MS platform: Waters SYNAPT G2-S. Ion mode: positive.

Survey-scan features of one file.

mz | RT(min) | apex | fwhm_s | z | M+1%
505.390 | 9.24 | 2.3e4 | 4 | - | -
477.341 | 9.24 | 1.2e4 | 3 | - | -
611.423 | 9.24 | 8.3e3 | 5 | 2 | 77
487.360 | 9.24 | 7.1e3 | 59 | - | -
675.959 | 9.24 | 6.5e3 | 6 | - | -
507.330 | 9.24 | 5.8e3 | 59 | - | -
860.667 | 9.26 | 1.3e5 | 3 | 1 | 48
904.693 | 9.26 | 1.1e5 | 4 | 1 | 51
865.622 | 9.26 | 1.1e5 | 4 | 1 | 44
909.648 | 9.26 | 8.3e4 | 4 | 1 | 50
881.597 | 9.26 | 6.4e4 | 4 | 1 | 47
925.623 | 9.26 | 6.1e4 | 5 | 1 | 50
466.319 | 9.26 | 1.9e4 | 3 | - | -
612.366 | 9.26 | 8.0e3 | 23 | - | -
608.946 | 9.26 | 7.5e3 | 5 | - | -
816.640 | 9.28 | 1.3e5 | 4 | 1 | 46
821.596 | 9.28 | 1.1e5 | 4 | 1 | 46
837.571 | 9.28 | 5.9e4 | 4 | 1 | 46
799.613 | 9.28 | 7.1e3 | 3 | - | -
728.588 | 9.30 | 1.1e5 | 4 | 1 | 41
733.544 | 9.30 | 1.0e5 | 4 | 1 | 41
772.614 | 9.30 | 9.5e4 | 4 | 1 | 44
777.570 | 9.30 | 8.8e4 | 4 | 1 | 44
749.519 | 9.30 | 4.1e4 | 4 | 1 | 40
794.548 | 9.30 | 1.7e4 | 4 | - | -
441.298 | 9.30 | 6.4e3 | 10 | - | -
689.518 | 9.31 | 9.0e4 | 4 | 1 | 38
684.562 | 9.31 | 8.9e4 | 4 | 1 | 37
705.493 | 9.31 | 3.1e4 | 3 | 1 | 47
601.465 | 9.33 | 7.3e4 | 4 | 1 | 35
645.491 | 9.33 | 7.2e4 | 4 | 1 | 36
640.536 | 9.33 | 6.4e4 | 4 | 1 | 37
596.510 | 9.33 | 5.5e4 | 3 | 1 | 36
617.441 | 9.33 | 1.6e4 | 3 | - | -
513.413 | 9.35 | 7.9e4 | 4 | 1 | 28
557.439 | 9.35 | 6.9e4 | 4 | 1 | 32
469.387 | 9.35 | 5.5e4 | 4 | 1 | 26
425.360 | 9.35 | 2.7e4 | 4 | - | -
552.483 | 9.35 | 2.3e4 | 4 | - | -
508.457 | 9.35 | 1.1e4 | 3 | - | -
381.334 | 9.35 | 9.3e3 | 5 | - | -
404.955 | 9.35 | 5.8e3 | 58 | - | -
554.325 | 9.35 | 3.3e3 | 34 | - | -
735.523 | 9.36 | 4.2e3 | 70 | - | -
810.558 | 9.36 | 3.9e3 | 52 | - | -
493.851 | 9.36 | 3.4e3 | 31 | - | -
750.412 | 9.38 | 4.6e3 | 51 | - | -
741.569 | 9.38 | 4.5e3 | 40 | - | -
701.429 | 9.38 | 4.1e3 | 50 | - | -
716.437 | 9.40 | 1.8e4 | 65 | - | -
788.478 | 9.40 | 8.9e3 | 63 | 1 | 46
622.338 | 9.40 | 5.8e3 | 40 | - | -
547.406 | 9.40 | 4.4e3 | 10 | - | -
261.131 | 9.42 | 4.8e3 | 55 | - | -
853.432 | 9.42 | 4.7e3 | 43 | - | -
642.376 | 9.42 | 4.6e3 | 65 | - | -
745.456 | 9.42 | 4.5e3 | 55 | - | -
217.105 | 9.42 | 4.0e3 | 59 | - | -
556.283 | 9.42 | 3.7e3 | 10 | - | -
733.450 | 9.42 | 3.4e3 | 65 | - | -
854.474 | 9.43 | 9.7e3 | 58 | - | -
589.844 | 9.43 | 7.6e3 | 72 | - | -
443.335 | 9.43 | 6.6e3 | 59 | - | -
837.460 | 9.43 | 6.2e3 | 64 | - | -
881.487 | 9.43 | 5.1e3 | 53 | - | -
633.870 | 9.43 | 4.0e3 | 60 | - | -
658.031 | 9.45 | 2.0e4 | 63 | - | -
936.567 | 9.45 | 1.5e4 | 70 | - | -
825.418 | 9.45 | 7.8e3 | 53 | - | -
629.457 | 9.45 | 5.1e3 | 7 | - | -
463.304 | 9.45 | 4.5e3 | 55 | - | -
749.543 | 9.45 | 4.1e3 | 20 | - | -
809.558 | 9.45 | 3.8e3 | 9 | - | -
688.420 | 9.45 | 3.8e3 | 67 | - | -
701.005 | 9.48 | 1.9e4 | 66 | 1 | 30
721.392 | 9.48 | 1.7e4 | 60 | - | -
507.006 | 9.48 | 9.5e3 | 63 | - | -
761.466 | 9.48 | 9.5e3 | 60 | - | -
589.314 | 9.48 | 8.8e3 | 57 | - | -
869.445 | 9.48 | 8.5e3 | 45 | - | -
545.402 | 9.48 | 7.4e3 | 60 | - | -
705.509 | 9.48 | 7.1e3 | 29 | - | -
841.429 | 9.48 | 4.0e3 | 50 | - | -
743.546 | 9.48 | 4.0e3 | 43 | 2 | 86
823.576 | 9.48 | 3.5e3 | 19 | - | -
804.489 | 9.50 | 2.0e4 | 64 | 1 | 51
941.522 | 9.50 | 1.3e4 | 63 | - | -
656.398 | 9.50 | 1.0e4 | 56 | - | -
810.448 | 9.50 | 9.4e3 | 61 | - | -
832.504 | 9.50 | 7.9e3 | 61 | - | -
661.356 | 9.50 | 7.7e3 | 57 | - | -
669.466 | 9.50 | 7.4e3 | 4 | 2 | 112
749.532 | 9.50 | 7.0e3 | 8 | - | -
509.003 | 9.50 | 6.8e3 | 61 | - | -
666.988 | 9.50 | 6.7e3 | 4 | 2 | 91
639.405 | 9.50 | 6.1e3 | 59 | - | -
1024.621 | 9.50 | 6.0e3 | 55 | - | -
573.304 | 9.50 | 4.8e3 | 56 | - | -
914.474 | 9.50 | 4.4e3 | 56 | - | -
741.068 | 9.50 | 4.4e3 | 44 | - | -
